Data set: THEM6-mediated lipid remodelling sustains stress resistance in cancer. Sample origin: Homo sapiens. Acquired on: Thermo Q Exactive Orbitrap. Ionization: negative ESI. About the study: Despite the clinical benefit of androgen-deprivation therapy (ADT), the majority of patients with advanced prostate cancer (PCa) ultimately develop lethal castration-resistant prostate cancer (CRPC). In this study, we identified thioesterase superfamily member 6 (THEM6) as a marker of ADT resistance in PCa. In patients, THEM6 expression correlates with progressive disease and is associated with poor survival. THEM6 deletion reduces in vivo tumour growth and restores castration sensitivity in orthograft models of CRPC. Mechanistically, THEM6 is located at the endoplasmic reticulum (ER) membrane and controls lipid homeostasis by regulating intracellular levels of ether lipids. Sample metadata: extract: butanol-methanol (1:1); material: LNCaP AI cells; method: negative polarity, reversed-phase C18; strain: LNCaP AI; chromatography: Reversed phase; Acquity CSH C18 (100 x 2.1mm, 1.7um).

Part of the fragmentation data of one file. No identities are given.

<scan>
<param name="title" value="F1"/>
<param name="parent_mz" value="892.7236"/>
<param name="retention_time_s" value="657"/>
<MZ>84.0351 96.9695 129.9709 150.1756 544.7531</MZ>
<relInt>525 915 562 649 1000</relInt>
</scan>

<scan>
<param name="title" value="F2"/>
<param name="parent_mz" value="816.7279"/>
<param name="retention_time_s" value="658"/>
<MZ>75.9331 132.1685 206.2609 220.0273 463.9413 546.8156 566.7407</MZ>
<relInt>699 706 768 862 1000 852 935</relInt>
</scan>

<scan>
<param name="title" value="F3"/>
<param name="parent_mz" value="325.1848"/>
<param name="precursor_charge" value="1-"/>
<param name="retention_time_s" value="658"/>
<MZ>102.9830 183.0128 185.9554 292.7745 297.2787 325.1848</MZ>
<relInt>6 24 6 7 6 1000</relInt>
</scan>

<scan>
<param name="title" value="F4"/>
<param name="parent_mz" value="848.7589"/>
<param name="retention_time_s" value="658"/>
<MZ>70.0830 84.0124 105.1245 175.0215 194.9460 224.9357 262.1849 279.9939 344.6913 377.1724 438.8301 456.8471</MZ>
<relInt>112 114 110 127 269 131 160 130 139 139 152 1000</relInt>
</scan>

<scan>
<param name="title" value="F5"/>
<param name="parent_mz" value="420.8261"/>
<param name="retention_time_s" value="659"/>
<MZ>53.9019 63.9718 69.9111 80.9649 91.0507 164.9285 224.9135 304.3702 306.9142</MZ>
<relInt>187 197 225 1000 281 209 273 242 228</relInt>
</scan>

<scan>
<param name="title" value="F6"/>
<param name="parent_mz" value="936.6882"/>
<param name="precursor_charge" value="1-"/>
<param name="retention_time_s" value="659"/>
<MZ>96.9699 129.1434 287.7987 319.9519 481.9920</MZ>
<relInt>1000 768 790 805 731</relInt>
</scan>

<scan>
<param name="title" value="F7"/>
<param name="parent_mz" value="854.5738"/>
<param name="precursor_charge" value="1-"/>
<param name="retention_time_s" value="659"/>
<MZ>96.9698 106.1204 216.9543 218.2333 277.7748 309.2810 654.1667 756.5944</MZ>
<relInt>91 45 53 60 52 1000 59 222</relInt>
</scan>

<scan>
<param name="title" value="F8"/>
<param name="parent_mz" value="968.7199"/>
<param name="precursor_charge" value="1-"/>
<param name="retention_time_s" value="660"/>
<MZ>80.9755 98.9210 167.9402 194.9465 264.0661 284.9004 289.0361 515.5028 576.8083 814.1863</MZ>
<relInt>238 215 258 269 234 262 262 270 1000 304</relInt>
</scan>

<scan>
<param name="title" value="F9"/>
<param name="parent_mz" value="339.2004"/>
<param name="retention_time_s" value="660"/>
<MZ>98.9742 301.2748 317.0962 339.2001</MZ>
<relInt>33 23 22 1000</relInt>
</scan>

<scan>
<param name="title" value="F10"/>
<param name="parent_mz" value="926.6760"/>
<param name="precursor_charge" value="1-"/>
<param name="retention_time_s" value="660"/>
<MZ>78.9589 96.9697</MZ>
<relInt>286 1000</relInt>
</scan>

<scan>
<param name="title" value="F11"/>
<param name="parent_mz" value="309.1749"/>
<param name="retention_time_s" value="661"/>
<MZ>96.9602 205.9382 278.0509 290.0753 294.9810 309.1755</MZ>
<relInt>125 32 28 27 30 1000</relInt>
</scan>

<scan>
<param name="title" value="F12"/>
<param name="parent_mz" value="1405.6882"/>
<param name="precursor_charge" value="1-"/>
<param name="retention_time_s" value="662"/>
<MZ>113.8823 163.9700 255.2343 281.2492 566.2310 606.6130 664.4954 1187.7631 1289.6931</MZ>
<relInt>79 86 92 336 90 95 112 1000 152</relInt>
</scan>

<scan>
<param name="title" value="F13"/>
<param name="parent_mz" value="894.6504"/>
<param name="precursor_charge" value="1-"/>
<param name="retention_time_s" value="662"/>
<MZ>74.9808 78.9588 90.9489 96.9697 175.9130 299.1984 301.2119 453.0681</MZ>
<relInt>58 357 55 1000 63 70 74 58</relInt>
</scan>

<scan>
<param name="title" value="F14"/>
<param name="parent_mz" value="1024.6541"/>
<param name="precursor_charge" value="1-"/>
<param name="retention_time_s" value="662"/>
<MZ>78.9589 96.9698 176.9362 194.9469 287.2184 353.0419 917.7234</MZ>
<relInt>582 1000 100 120 78 85 100</relInt>
</scan>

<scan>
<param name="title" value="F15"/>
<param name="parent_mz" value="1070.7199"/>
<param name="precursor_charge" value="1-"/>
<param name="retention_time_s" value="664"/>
<MZ>78.9588 87.8875 96.9697 104.1205 211.0502 267.7394 311.3695 560.0865 892.3458</MZ>
<relInt>462 33 1000 35 32 35 34 40 41</relInt>
</scan>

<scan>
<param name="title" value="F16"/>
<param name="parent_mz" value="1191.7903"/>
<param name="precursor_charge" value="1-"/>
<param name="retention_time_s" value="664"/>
<MZ>96.9698 152.9960 171.0067 281.2490 417.2416 435.2523 491.2783 571.2457 699.4993 755.5252 835.4894 1191.7905</MZ>
<relInt>44 1000 30 812 179 383 24 20 185 25 24 367</relInt>
</scan>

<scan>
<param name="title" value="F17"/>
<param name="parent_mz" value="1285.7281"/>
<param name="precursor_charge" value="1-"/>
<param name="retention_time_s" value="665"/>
<MZ>96.9700 152.9962 199.0398 255.2339 281.2489 593.2220 1187.7574</MZ>
<relInt>54 253 50 177 282 78 1000</relInt>
</scan>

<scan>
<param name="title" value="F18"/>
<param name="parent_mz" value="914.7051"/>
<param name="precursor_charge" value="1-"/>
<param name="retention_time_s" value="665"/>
<MZ>92.9211 141.8722 261.7455 275.3212 294.0870 353.9812 474.8735 537.3339 539.5900 620.7766 839.3259</MZ>
<relInt>590 558 599 665 747 584 603 668 680 1000 756</relInt>
</scan>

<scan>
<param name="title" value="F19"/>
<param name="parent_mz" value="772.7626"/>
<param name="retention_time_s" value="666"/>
<MZ>96.9699 194.9440 202.7932 221.2104 238.7984 324.0177 424.7969 435.4753 442.8058 453.6731 460.8181 478.8273 522.7754 558.7922 576.8049 653.8792</MZ>
<relInt>264 151 136 152 139 138 761 135 1000 135 873 561 160 178 242 147</relInt>
</scan>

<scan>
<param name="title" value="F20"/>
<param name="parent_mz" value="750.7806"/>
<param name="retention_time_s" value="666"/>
<MZ>96.9697 108.0737 176.9362 194.9472 216.9272 318.8760 402.8135 420.8246 438.8369 456.8467</MZ>
<relInt>428 83 105 193 135 328 105 543 589 1000</relInt>
</scan>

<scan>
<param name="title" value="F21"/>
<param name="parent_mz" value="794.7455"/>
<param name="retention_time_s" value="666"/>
<MZ>67.9372 69.0638 71.0939 95.1252 96.9697 120.8917 200.8167 526.7454 728.5830 791.7082</MZ>
<relInt>537 579 550 526 914 553 605 1000 696 985</relInt>
</scan>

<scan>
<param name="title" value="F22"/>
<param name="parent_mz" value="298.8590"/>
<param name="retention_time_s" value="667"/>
<MZ>56.9246 141.9105</MZ>
<relInt>849 1000</relInt>
</scan>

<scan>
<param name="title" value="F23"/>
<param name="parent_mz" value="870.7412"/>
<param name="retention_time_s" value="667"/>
<MZ>61.9689 96.9697 176.9356 191.9762 294.7512 442.8082 460.8213 478.8341 483.8953 504.8784 576.8068 650.6934 659.7448</MZ>
<relInt>197 493 249 222 250 511 412 803 237 281 1000 276 309</relInt>
</scan>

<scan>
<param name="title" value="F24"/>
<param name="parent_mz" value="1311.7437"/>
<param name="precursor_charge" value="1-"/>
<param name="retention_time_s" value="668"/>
<MZ>126.9564 152.9958 281.2494 711.4282 724.2908 1083.8235 1171.7444 1213.7747</MZ>
<relInt>74 284 289 81 78 83 95 1000</relInt>
</scan>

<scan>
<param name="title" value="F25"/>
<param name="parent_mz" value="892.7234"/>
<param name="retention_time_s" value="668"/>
<MZ>77.0105 96.9699 126.8591 208.2093 309.1198 391.7875 464.7903 526.7432 544.7528 580.7788 598.7847 678.9292 887.9413</MZ>
<relInt>216 372 262 224 234 257 303 246 453 413 1000 248 327</relInt>
</scan>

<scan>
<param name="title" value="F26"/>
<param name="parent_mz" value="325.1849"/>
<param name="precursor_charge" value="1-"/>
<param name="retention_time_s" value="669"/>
<MZ>119.9273 142.1613 183.0124 325.1848</MZ>
<relInt>10 7 33 1000</relInt>
</scan>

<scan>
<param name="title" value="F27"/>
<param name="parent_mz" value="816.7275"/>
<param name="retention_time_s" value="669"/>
<MZ>65.7768 82.8687 175.4294 548.7238 584.7463</MZ>
<relInt>599 570 741 876 1000</relInt>
</scan>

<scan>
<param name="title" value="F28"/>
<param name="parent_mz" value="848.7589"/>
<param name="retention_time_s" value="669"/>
<MZ>66.9527 91.0544 103.9255 137.8178 194.9466 196.9907 318.8781 428.7359 456.8461 729.0861</MZ>
<relInt>220 254 211 191 338 197 217 245 1000 242</relInt>
</scan>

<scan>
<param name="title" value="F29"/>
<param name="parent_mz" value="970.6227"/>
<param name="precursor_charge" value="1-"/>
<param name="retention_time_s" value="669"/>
<MZ>70.0914 76.0210 123.0271 152.9957 274.0016 281.2488 305.2494 367.3583 503.3551 541.6017 785.6126</MZ>
<relInt>131 178 174 212 148 202 157 1000 521 181 705</relInt>
</scan>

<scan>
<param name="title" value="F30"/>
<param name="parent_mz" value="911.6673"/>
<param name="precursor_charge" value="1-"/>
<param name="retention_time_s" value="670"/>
<MZ>78.9589 96.9697 168.0424 799.6738 911.6693</MZ>
<relInt>355 1000 46 138 28</relInt>
</scan>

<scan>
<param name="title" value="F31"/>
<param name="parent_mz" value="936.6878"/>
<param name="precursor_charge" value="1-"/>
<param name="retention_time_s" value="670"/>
<MZ>88.9841 96.9699 453.0417 601.0251 606.7245 883.6565</MZ>
<relInt>827 879 904 894 1000 901</relInt>
</scan>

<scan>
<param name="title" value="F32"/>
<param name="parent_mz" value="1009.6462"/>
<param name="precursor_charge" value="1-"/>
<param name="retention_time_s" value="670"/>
<MZ>78.9588 96.9697 176.9364 194.9463 310.7314 342.3098 483.5831 670.9460 799.6722 911.6729</MZ>
<relInt>360 1000 45 39 21 20 24 20 197 141</relInt>
</scan>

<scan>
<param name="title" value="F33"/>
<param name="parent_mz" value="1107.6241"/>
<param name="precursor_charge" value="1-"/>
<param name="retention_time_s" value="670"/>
<MZ>78.9589 96.9697 176.9364 194.9466 207.0471 274.7094 481.6975 565.5375 588.6195 638.9769 676.3652 799.6703 865.2336 911.6713</MZ>
<relInt>414 1000 51 86 45 45 52 51 53 45 45 248 58 606</relInt>
</scan>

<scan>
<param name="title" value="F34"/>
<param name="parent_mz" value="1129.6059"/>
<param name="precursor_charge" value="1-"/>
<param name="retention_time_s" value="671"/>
<MZ>78.9589 96.9696 198.9184 216.9287 276.7115 303.9620 314.9075 427.9286 453.5056</MZ>
<relInt>363 425 697 1000 36 39 45 40 45</relInt>
</scan>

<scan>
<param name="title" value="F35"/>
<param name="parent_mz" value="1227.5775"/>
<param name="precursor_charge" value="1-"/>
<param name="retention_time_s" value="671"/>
<MZ>96.9696 127.9894 176.9358 198.9181 216.9286 246.2044 314.9059 552.8989</MZ>
<relInt>346 37 53 576 1000 41 56 41</relInt>
</scan>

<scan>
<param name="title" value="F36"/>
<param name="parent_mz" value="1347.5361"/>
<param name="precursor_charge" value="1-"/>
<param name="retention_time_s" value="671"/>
<MZ>96.9696 216.9284 271.0618 273.9365 300.8668 318.8771 336.8892 657.1691 744.3351 824.3721 977.4610 999.9275 1207.9227</MZ>
<relInt>284 168 67 67 696 1000 531 82 76 74 77 86 76</relInt>
</scan>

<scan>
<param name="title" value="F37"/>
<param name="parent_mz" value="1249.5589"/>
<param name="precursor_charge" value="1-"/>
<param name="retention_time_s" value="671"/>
<MZ>92.0041 96.9695 198.9185 216.9285 233.2538 300.8670 318.8773 336.8874 475.7965 1185.7729</MZ>
<relInt>67 283 142 284 83 889 1000 632 80 103</relInt>
</scan>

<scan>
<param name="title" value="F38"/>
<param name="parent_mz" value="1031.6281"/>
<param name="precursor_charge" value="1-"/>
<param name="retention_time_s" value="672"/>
<MZ>78.9589 96.9695 103.1370 198.9184 216.9291 242.2779 279.0587 396.1629 463.9334</MZ>
<relInt>392 839 87 1000 874 92 91 99 111</relInt>
</scan>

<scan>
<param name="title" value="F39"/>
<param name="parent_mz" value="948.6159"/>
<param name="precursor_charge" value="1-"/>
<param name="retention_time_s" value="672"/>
<MZ>116.8427 190.1603 224.9217 229.7943 305.2499 365.3437 393.3362</MZ>
<relInt>91 91 96 95 1000 393 106</relInt>
</scan>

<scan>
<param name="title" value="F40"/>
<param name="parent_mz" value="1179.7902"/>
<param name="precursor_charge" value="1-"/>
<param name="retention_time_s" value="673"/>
<MZ>91.0529 104.1011 152.9961 176.9351 255.2332 269.2493 277.2229 281.2478 435.2507 449.2688 541.0071 687.4975 693.2322 912.2448 1179.7875</MZ>
<relInt>98 77 1000 70 80 177 86 300 102 92 86 93 88 86 431</relInt>
</scan>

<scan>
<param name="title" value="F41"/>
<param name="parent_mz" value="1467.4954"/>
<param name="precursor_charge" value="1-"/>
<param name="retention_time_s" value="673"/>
<MZ>111.0132 199.7676 318.8766 402.8167 420.8275 438.8387 456.8472 610.5581 636.9199 714.7545 784.9395 1036.3569 1149.5437 1244.1143</MZ>
<relInt>228 233 284 382 900 878 1000 261 272 217 272 275 260 291</relInt>
</scan>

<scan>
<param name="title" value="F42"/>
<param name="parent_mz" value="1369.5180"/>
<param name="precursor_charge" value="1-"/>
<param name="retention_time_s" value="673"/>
<MZ>131.9464 262.9341 339.2566 402.8131 420.8253 438.8359 886.5320 1152.1367 1164.0658</MZ>
<relInt>196 245 189 287 1000 398 194 206 219</relInt>
</scan>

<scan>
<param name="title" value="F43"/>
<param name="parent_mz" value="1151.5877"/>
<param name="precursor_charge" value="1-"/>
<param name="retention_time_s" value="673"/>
<MZ>96.9699 139.9988 167.8624 216.9276 300.8655 318.8763 336.8899 447.8957 476.7603 477.4291 602.5405</MZ>
<relInt>464 287 205 320 1000 983 392 258 290 300 250</relInt>
</scan>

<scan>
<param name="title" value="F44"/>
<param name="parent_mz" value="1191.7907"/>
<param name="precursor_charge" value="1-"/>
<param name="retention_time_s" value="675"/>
<MZ>152.9958 154.1835 199.7787 281.2490 435.2507 733.5402 1191.7808</MZ>
<relInt>1000 160 128 805 268 174 291</relInt>
</scan>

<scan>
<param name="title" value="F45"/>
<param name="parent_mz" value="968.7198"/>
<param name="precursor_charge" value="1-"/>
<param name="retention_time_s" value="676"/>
<MZ>236.2930 290.2762 460.8174 541.4907 544.2333 576.8082 786.7985 869.8587 953.3733</MZ>
<relInt>501 489 778 622 559 1000 587 586 600</relInt>
</scan>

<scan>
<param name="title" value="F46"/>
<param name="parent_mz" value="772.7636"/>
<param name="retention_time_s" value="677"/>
<MZ>78.9586 96.9696 198.9191 212.1284 216.9296 246.1721 420.8250 424.7981 442.8086 460.8161 464.6769 478.8297 576.7948 634.3479</MZ>
<relInt>127 203 152 152 186 128 165 275 942 1000 137 747 132 141</relInt>
</scan>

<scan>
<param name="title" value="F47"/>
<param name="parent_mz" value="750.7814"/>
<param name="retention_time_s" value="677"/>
<MZ>53.9427 83.9803 91.1134 96.8920 96.9696 108.0626 130.8711 176.9368 194.9465 216.9286 318.8773 402.8160 420.8257 425.7694 438.8350 456.8470 541.2213</MZ>
<relInt>43 52 54 47 264 50 53 162 244 107 202 120 355 62 448 1000 55</relInt>
</scan>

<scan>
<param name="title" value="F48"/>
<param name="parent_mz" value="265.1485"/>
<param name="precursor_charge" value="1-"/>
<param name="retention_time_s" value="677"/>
<MZ>96.9602 265.1482</MZ>
<relInt>314 1000</relInt>
</scan>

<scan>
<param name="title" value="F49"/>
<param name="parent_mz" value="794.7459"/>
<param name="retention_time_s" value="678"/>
<MZ>67.0381 96.9695 143.1233 216.2763 217.7484 244.8687 291.3202 421.0496 472.9062 526.7462 544.7540 562.7718 598.7890 631.3047</MZ>
<relInt>161 389 177 186 215 174 200 238 199 844 1000 290 351 250</relInt>
</scan>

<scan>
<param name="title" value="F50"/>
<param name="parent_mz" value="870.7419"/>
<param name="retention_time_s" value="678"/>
<MZ>96.9696 176.9363 194.9483 215.0885 354.1964 363.4324 442.8071 460.8161 478.8249 522.7749 558.7943 576.8024 600.0396</MZ>
<relInt>341 443 332 237 241 254 818 865 359 342 303 1000 256</relInt>
</scan>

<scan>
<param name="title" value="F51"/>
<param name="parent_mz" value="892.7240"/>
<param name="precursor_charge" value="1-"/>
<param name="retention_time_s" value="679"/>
<MZ>63.0303 87.8798 96.9694 116.8530 194.9468 409.9706 526.7455 544.7548 562.7637 598.7892 612.1002 653.1834 663.3961 746.9913 766.5573 789.6915</MZ>
<relInt>412 490 804 521 484 522 657 996 924 1000 558 498 693 563 556 506</relInt>
</scan>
